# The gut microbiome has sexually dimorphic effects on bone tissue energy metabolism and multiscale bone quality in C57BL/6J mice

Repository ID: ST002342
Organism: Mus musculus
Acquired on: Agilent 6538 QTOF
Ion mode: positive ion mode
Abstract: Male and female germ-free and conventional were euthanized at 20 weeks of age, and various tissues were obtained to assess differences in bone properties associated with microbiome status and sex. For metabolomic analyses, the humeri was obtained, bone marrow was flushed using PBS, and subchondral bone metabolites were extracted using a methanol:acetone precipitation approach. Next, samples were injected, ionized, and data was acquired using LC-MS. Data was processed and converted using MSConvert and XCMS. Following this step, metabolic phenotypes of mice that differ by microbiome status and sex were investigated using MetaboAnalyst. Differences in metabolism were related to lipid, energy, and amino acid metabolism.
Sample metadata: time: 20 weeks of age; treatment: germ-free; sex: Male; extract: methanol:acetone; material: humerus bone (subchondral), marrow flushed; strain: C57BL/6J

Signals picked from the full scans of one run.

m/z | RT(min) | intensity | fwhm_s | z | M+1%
432.274 | 2.89 | 4.6e4 | 12 | 1 | 22
124.152 | 2.89 | 2.3e4 | 40 | - | -
343.126 | 2.89 | 1.8e4 | 8 | - | -
152.115 | 2.89 | 1.4e4 | 102 | - | -
159.025 | 2.89 | 1.4e4 | 19 | - | -
415.250 | 2.89 | 1.1e4 | 11 | - | -
166.128 | 2.89 | 1.1e4 | 93 | - | -
124.163 | 2.89 | 9.4e3 | 29 | - | -
437.227 | 2.91 | 5.2e5 | 14 | 1 | 20
453.201 | 2.91 | 3.3e5 | 12 | 1 | 19
506.290 | 2.91 | 2.2e4 | 12 | 2 | 60
124.082 | 2.94 | 9.2e5 | 19 | 1 | 9
138.097 | 2.94 | 1.1e5 | 54 | - | -
319.132 | 2.96 | 2.2e4 | 11 | - | -
243.019 | 2.96 | 1.3e4 | 35 | - | -
340.355 | 2.96 | 8.6e3 | 16 | - | -
227.048 | 2.98 | 9.7e4 | 37 | - | -
312.021 | 2.98 | 9.7e3 | 18 | - | -
205.063 | 3.00 | 2.4e5 | 33 | 1 | 7
584.369 | 3.00 | 3.1e4 | 10 | 1 | 28
576.376 | 3.00 | 2.9e4 | 12 | 2 | 71
385.171 | 3.03 | 2.1e4 | 10 | - | -
551.322 | 3.03 | 1.7e4 | 23 | 2 | 60
592.357 | 3.03 | 1.5e4 | 8 | - | -
553.234 | 3.03 | 1.4e4 | 7 | - | -
559.312 | 3.03 | 1.3e4 | 20 | 2 | 61
453.164 | 3.03 | 1.1e4 | 25 | - | -
439.141 | 3.03 | 9.6e3 | 5 | - | -
371.159 | 3.05 | 3.6e4 | 8 | - | -
291.133 | 3.05 | 2.8e4 | 23 | - | -
539.222 | 3.05 | 1.3e4 | 7 | - | -
508.280 | 3.05 | 1.3e4 | 22 | - | -
387.133 | 3.05 | 1.1e4 | 5 | - | -
544.313 | 3.07 | 3.6e4 | 23 | 2 | 65
552.302 | 3.07 | 3.6e4 | 20 | 2 | 55
570.346 | 3.07 | 1.2e4 | 14 | 2 | 87
560.292 | 3.07 | 1.1e4 | 18 | - | -
562.863 | 3.07 | 1.0e4 | 15 | - | -
363.155 | 3.10 | 6.5e4 | 18 | - | -
476.299 | 3.10 | 2.9e4 | 12 | 1 | 22
